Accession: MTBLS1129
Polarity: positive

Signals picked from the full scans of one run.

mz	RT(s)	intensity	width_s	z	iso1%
218.100	20	1.7e4	2	-	-
305.899	20	3.3e3	2	-	-
181.962	21	3.0e4	1	-	-
196.879	21	2.8e4	1	-	-
213.077	21	1.9e4	2	-	-
244.014	21	1.6e4	1	-	-
203.933	21	1.5e4	2	-	-
214.851	21	7.8e3	1	-	-
217.940	21	7.5e3	2	-	-
200.912	21	7.0e3	1	-	-
156.887	21	3.9e3	2	-	-
371.032	21	3.6e3	3	-	-
398.035	21	3.2e3	2	-	-
158.095	21	2.4e4	2	-	-
224.029	21	2.1e4	3	-	-
366.904	21	9.7e3	2	-	-
180.905	21	7.6e3	2	-	-
246.180	21	4.3e3	3	-	-
379.947	21	3.2e3	1	-	-
156.078	21	2.8e4	2	-	-
385.004	21	2.2e4	2	-	-
110.071	21	2.0e4	2	-	-
162.956	21	2.0e4	2	-	-
178.108	21	1.9e4	2	-	-
185.959	21	1.9e4	2	-	-
332.961	21	1.7e4	2	-	-
280.095	21	1.6e4	2	-	-
353.056	21	1.3e4	2	-	-
189.136	21	1.1e4	2	-	-
169.987	21	1.1e4	2	-	-
399.147	21	1.0e4	1	1	19
137.071	21	8.1e3	2	-	-
341.991	21	6.7e3	2	-	-
305.920	21	6.4e3	2	-	-
333.182	21	5.7e3	4	-	-
157.108	21	4.9e3	2	-	-
642.930	21	4.7e3	1	-	-
504.965	21	4.7e3	1	-	-
326.014	21	3.6e3	2	-	-
457.829	21	3.2e3	2	-	-
124.999	22	1.8e4	2	-	-
511.912	22	1.2e4	2	-	-
331.200	22	9.9e3	1	-	-
417.250	22	9.4e3	1	-	-
304.163	22	8.0e3	2	-	-
430.009	22	7.8e3	1	-	-
320.978	22	7.4e3	3	-	-
532.005	22	7.1e3	1	-	-
414.003	22	7.0e3	2	-	-
336.952	22	7.0e3	3	-	-
467.974	22	6.0e3	2	-	-
331.071	22	5.7e3	2	-	-
445.999	22	5.4e3	1	-	-
483.950	22	5.4e3	2	-	-
301.187	22	5.1e3	2	-	-
391.196	22	4.4e3	2	-	-
473.946	22	4.1e3	1	-	-
244.168	22	4.1e3	1	-	-
86.096	22	3.6e3	2	-	-
288.986	22	3.3e3	2	-	-
159.079	22	2.3e4	2	-	-
298.995	22	2.1e4	2	-	-
527.077	22	2.0e4	1	1	18
84.044	22	1.8e4	2	-	-
511.102	22	1.6e4	2	1	18
126.022	22	1.2e4	2	-	-
219.050	22	1.2e4	2	-	-
430.233	22	1.0e4	2	-	-
315.206	22	7.9e3	3	-	-
347.040	22	4.5e3	2	-	-
433.214	22	3.8e3	2	-	-
261.948	22	3.7e3	6	-	-
402.966	22	3.5e3	2	-	-
365.109	22	2.0e4	2	1	11
344.088	22	1.1e4	3	-	-
340.023	22	6.2e3	2	-	-
409.003	22	3.8e3	1	-	-
543.139	22	1.6e4	2	1	19
204.152	22	1.6e4	1	-	-
114.066	22	1.5e4	2	-	-
129.066	22	6.0e3	2	-	-
283.985	22	4.7e3	4	-	-
381.964	22	3.9e3	3	-	-
471.339	22	3.8e3	2	1	30
320.001	22	3.2e3	4	-	-
359.928	22	3.2e3	4	-	-
264.121	23	2.8e4	2	-	-
298.055	23	2.4e4	2	-	-
332.098	23	1.5e4	2	-	-
487.034	23	9.5e3	1	-	-
427.313	23	6.8e3	1	-	-
503.010	23	5.9e3	2	-	-
352.065	23	3.9e3	2	-	-
563.023	23	3.7e3	2	-	-
317.196	23	1.5e4	2	1	14
274.093	23	1.3e4	3	-	-
329.197	23	1.2e4	3	-	-
228.978	23	9.2e3	3	-	-
705.194	23	5.3e3	2	-	-
138.055	23	3.9e3	2	-	-
311.975	23	3.6e3	2	-	-
359.202	23	3.5e3	2	-	-
403.089	23	3.4e3	2	-	-
345.215	23	3.0e4	2	-	-
360.226	23	1.7e4	2	-	-
343.212	23	1.3e4	2	-	-
363.191	23	1.3e4	2	-	-
230.097	23	1.2e4	2	-	-
247.044	23	1.1e4	4	-	-
522.074	23	8.2e3	1	-	-
402.242	23	5.8e3	2	-	-
331.209	23	5.7e3	2	-	-
541.302	23	5.3e3	2	-	-
369.252	23	5.0e3	2	1	30
388.231	23	4.5e3	2	-	-
431.240	23	4.1e3	3	-	-
555.222	23	4.0e3	1	-	-
867.249	23	3.7e3	2	-	-
384.000	23	3.5e3	2	-	-
387.215	23	3.4e3	2	-	-
851.275	23	3.2e3	2	-	-
399.972	23	3.2e3	3	-	-
572.384	23	3.2e3	1	-	-
471.333	23	3.1e3	2	1	37
361.189	24	2.6e4	2	-	-
364.068	24	2.2e4	2	-	-
188.130	24	2.2e4	2	-	-
484.121	24	2.1e4	1	1	16
362.017	24	2.0e4	2	-	-
112.050	24	1.9e4	2	-	-
461.275	24	1.8e4	1	1	19
228.081	24	1.8e4	2	-	-
152.057	24	1.8e4	2	-	-
386.033	24	1.7e4	2	-	-
277.107	24	1.6e4	2	-	-
137.047	24	1.5e4	2	-	-
370.057	24	1.4e4	2	-	-
324.060	24	1.3e4	3	-	-
346.045	24	1.3e4	2	-	-
542.372	24	1.2e4	1	1	27
176.126	24	1.1e4	3	-	-
170.076	24	1.1e4	2	-	-
386.244	24	9.6e3	2	-	-
125.072	24	9.1e3	1	-	-
259.137	24	8.5e3	2	2	25
187.110	24	7.9e3	2	-	-
387.014	24	7.8e3	1	-	-
402.026	24	7.6e3	2	-	-
560.288	24	7.4e3	2	-	-
375.220	24	7.4e3	3	1	20
347.030	24	7.1e3	2	-	-
314.083	24	7.0e3	3	-	-
430.243	24	7.0e3	2	-	-
373.221	24	6.9e3	2	-	-
272.173	24	6.8e3	2	-	-
546.309	24	6.6e3	2	-	-
363.003	24	6.4e3	2	-	-
303.206	24	6.3e3	2	-	-
499.121	24	5.8e3	2	-	-
327.071	24	5.4e3	2	-	-
263.018	24	5.4e3	3	-	-
428.295	24	5.3e3	2	-	-
306.134	24	5.0e3	2	-	-
330.068	24	4.9e3	3	-	-
234.911	24	4.6e3	4	-	-
441.118	24	4.5e3	2	-	-
231.101	24	4.4e3	2	-	-
514.306	24	4.1e3	2	-	-
293.947	24	4.0e3	6	-	-
362.186	24	4.0e3	2	-	-
315.065	24	4.0e3	2	-	-
88.022	24	3.8e3	2	-	-
484.002	24	3.7e3	2	-	-
245.115	24	3.6e3	2	-	-
363.703	24	3.4e3	2	-	-
314.198	24	3.4e3	2	2	42
173.093	24	3.4e3	2	-	-
403.239	24	3.3e3	2	-	-
332.886	24	3.1e3	3	-	-
192.160	24	1.2e4	2	-	-
276.123	24	1.1e4	2	-	-
375.226	24	7.3e3	2	1	20
139.087	24	6.7e3	1	-	-
172.134	24	6.3e3	2	-	-
189.127	24	6.0e3	2	-	-
483.297	24	3.4e3	2	-	-
286.158	24	3.2e3	2	-	-
405.212	24	1.4e4	2	-	-
271.154	24	5.8e3	2	-	-
275.936	24	5.8e3	4	-	-
179.991	24	5.0e3	9	-	-
192.033	24	3.6e3	2	-	-
136.932	25	2.3e4	8	-	-
193.931	25	8.0e3	7	1	11
145.050	25	7.1e3	2	-	-
368.936	25	3.3e3	4	-	-
163.973	25	3.1e3	10	-	-
207.986	25	3.6e3	10	1	22
254.011	25	3.3e3	3	-	-
147.114	25	4.6e3	7	-	-
